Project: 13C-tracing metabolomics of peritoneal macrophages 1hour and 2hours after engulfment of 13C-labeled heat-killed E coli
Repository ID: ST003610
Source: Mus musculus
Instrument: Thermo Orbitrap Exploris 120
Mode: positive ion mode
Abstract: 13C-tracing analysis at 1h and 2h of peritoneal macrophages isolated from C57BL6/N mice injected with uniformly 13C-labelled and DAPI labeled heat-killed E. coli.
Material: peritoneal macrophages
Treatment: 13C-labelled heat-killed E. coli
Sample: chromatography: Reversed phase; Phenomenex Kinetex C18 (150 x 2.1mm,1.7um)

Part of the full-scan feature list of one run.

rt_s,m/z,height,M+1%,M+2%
50,100.014,9.8e4,-,-
51,98.514,5.8e4,-,-
51,98.014,1.4e5,-,-
51,168.013,4.5e4,-,-
52,146.961,7.4e4,-,-
52,110.522,7.3e4,-,-
52,322.993,6.6e4,-,-
52,182.985,4.7e5,6,-
52,81.521,8.3e5,-,-
52,112.018,4.1e5,-,-
53,133.105,5.2e5,8,-
53,108.518,7.6e4,-,-
53,176.038,5.6e4,-,-
53,191.001,4.7e4,-,-
53,154.990,2.4e5,-,-
54,202.078,7.6e5,-,-
54,186.956,3.6e5,-,-
54,128.951,2.4e5,-,-
54,126.972,9.6e4,-,-
54,115.964,9.8e4,-,-
54,119.528,6.1e4,-,-
54,182.985,4.8e5,-,-
54,158.003,3.0e5,-,-
54,91.113,1.1e5,-,-
54,137.119,8.2e4,-,-
55,112.018,4.3e5,-,-
55,132.099,5.4e4,-,-
56,239.103,9.4e4,-,-
57,136.115,1.1e5,-,-
57,81.521,9.0e5,-,-
57,91.028,1.3e5,-,-
57,117.960,4.7e4,-,-
58,101.509,8.6e4,-,-
58,176.972,3.6e5,4,-
58,261.145,2.2e5,15,-
58,143.959,4.6e4,-,-
58,110.020,8.9e5,-,-
58,184.986,2.6e5,-,-
59,383.712,6.1e4,-,-
59,181.996,5.3e4,-,-
59,203.139,2.1e5,-,-
59,218.139,5.4e4,-,-
60,215.139,4.6e4,-,-
60,81.521,9.1e5,-,-
60,189.123,2.8e5,-,-
60,88.509,1.1e5,-,-
60,110.522,8.2e4,-,-
61,232.980,6.3e4,-,-
61,167.999,6.3e4,-,-
61,68.994,6.8e4,-,-
61,172.977,5.8e5,-,-
62,269.113,9.7e4,-,-
62,280.129,4.4e4,-,-
62,112.520,4.3e4,-,-
62,112.018,4.2e5,-,-
63,102.034,6.3e5,-,-
63,186.956,5.5e5,-,-
63,154.990,2.8e5,-,-
63,94.045,2.8e5,-,-
63,100.011,1.0e5,-,-
63,249.957,4.7e4,-,-
63,73.532,1.6e5,-,-
64,156.991,7.4e4,-,-
64,254.122,4.8e4,-,-
65,253.118,3.5e5,-,-
66,110.542,9.0e4,-,-
66,99.014,2.3e5,-,-
66,176.972,4.3e5,-,-
67,186.956,6.0e5,-,-
67,201.008,2.9e5,-,-
67,90.009,1.1e5,-,-
67,80.050,6.5e4,-,-
67,81.521,9.1e5,-,-
67,143.997,8.8e4,-,-
67,294.145,6.3e4,-,-
69,82.537,7.7e5,-,-
69,186.956,6.4e5,-,-
69,171.993,3.5e5,5,-
69,143.040,6.3e4,-,-
69,155.003,6.1e4,-,-
69,83.038,7.1e4,-,-
69,150.014,4.5e4,-,-
70,81.521,9.0e5,-,-
70,186.956,6.3e5,-,-
70,224.989,5.4e4,-,-
70,267.134,6.5e4,17,-
70,254.949,4.5e4,-,-
71,159.969,2.6e5,-,-
71,77.999,1.2e5,-,-
71,217.155,1.1e5,-,-
71,81.521,8.9e5,-,-
71,154.967,9.5e4,-,-
71,83.039,5.3e4,-,-
71,159.962,5.2e4,-,-
72,81.521,8.8e5,-,-
72,199.988,3.0e5,-,-
72,195.993,2.0e5,-,-
72,236.939,8.0e4,-,-
72,202.078,7.1e5,-,-
72,111.550,5.7e4,-,-
73,203.086,1.4e5,-,-
73,186.131,4.7e4,-,-
74,81.521,9.0e5,-,-
74,223.988,4.2e5,-,-
74,70.013,3.6e5,-,-
75,130.967,2.2e5,-,-
75,170.488,5.5e4,25,-
76,186.956,6.9e5,-,-
76,176.972,5.2e5,-,-
76,161.970,4.8e4,-,-
76,118.528,1.4e5,-,-
76,114.074,1.0e5,-,-
76,88.023,8.4e4,-,-
77,202.078,7.2e5,-,-
77,186.956,7.7e5,-,-
77,119.086,2.1e5,11,-
77,82.022,4.6e4,-,-
77,131.974,1.6e5,-,-
77,181.996,6.9e4,-,-
78,87.081,1.5e5,-,-
78,111.020,8.3e5,-,-
78,92.522,5.9e4,-,-
79,112.018,3.3e5,-,-
79,175.116,3.8e5,-,-
79,200.972,3.7e5,-,-
79,171.993,3.4e5,-,-
79,158.003,3.2e5,-,-
79,110.020,8.8e5,-,-
79,83.536,9.3e4,-,-
79,100.510,5.1e5,-,-
80,186.956,7.0e5,3,-
80,119.536,5.0e4,-,-
80,120.081,3.7e5,-,-
80,99.531,3.2e5,-,-
80,148.977,2.4e5,-,-
80,101.096,1.0e5,-,-
80,71.029,6.4e4,-,-
80,113.964,5.3e5,2,-
80,79.018,5.2e5,-,-
80,156.966,1.4e5,-,-
80,97.515,2.2e5,-,-
81,141.959,5.6e5,-,-
81,159.969,2.7e5,-,-
81,202.078,7.6e5,-,-
81,186.956,6.8e5,-,-
82,87.004,1.7e5,-,-
82,99.056,4.6e4,-,-
83,82.537,7.8e5,-,-
83,121.065,1.5e5,-,-
83,223.988,4.5e5,-,-
83,223.064,8.3e4,-,-
83,145.035,4.8e4,-,-
83,176.013,8.8e4,-,-
83,130.008,6.1e4,-,-
83,182.985,5.7e5,6,-
83,120.024,4.4e4,-,-
84,159.965,6.8e4,-,-
84,202.078,7.3e5,-,-
85,83.038,6.4e4,-,-
85,182.029,5.2e4,-,-
87,148.019,4.8e4,-,-
88,112.018,3.2e5,-,-
90,184.485,7.3e4,-,-
90,202.078,7.3e5,-,-
90,110.020,8.3e5,-,-
90,112.018,3.2e5,-,-
90,83.038,6.7e4,-,-
90,295.129,4.3e4,-,-
91,81.521,8.6e5,-,-
91,249.127,7.1e4,-,-
91,219.134,4.3e5,10,-
92,81.521,8.1e5,-,-
92,246.145,1.8e5,-,-
93,81.521,7.9e5,-,-
93,182.962,8.6e4,-,-
95,485.812,6.7e4,23,-
95,83.038,5.9e4,-,-
95,219.019,5.4e4,-,-
96,227.983,4.4e4,-,-
97,202.078,7.0e5,-,-
97,184.961,5.1e4,-,-
98,204.967,1.2e5,-,-
98,260.161,1.0e5,-,-
98,467.801,6.0e4,-,-
98,98.511,5.1e4,-,-
98,303.884,4.6e4,-,-
99,186.956,7.5e5,-,-
99,194.118,2.1e5,11,-
99,102.128,1.9e5,-,-
99,578.275,1.1e5,-,-
99,578.526,5.7e4,-,-
100,720.389,2.0e5,-,-
100,719.386,8.0e4,140,-
100,210.112,6.6e4,-,-
100,223.108,8.9e5,11,-
100,757.412,3.8e5,-,-
100,237.123,2.9e5,12,-
100,755.907,1.2e5,123,-
100,546.001,8.1e4,-,-
100,517.275,8.0e4,46,-
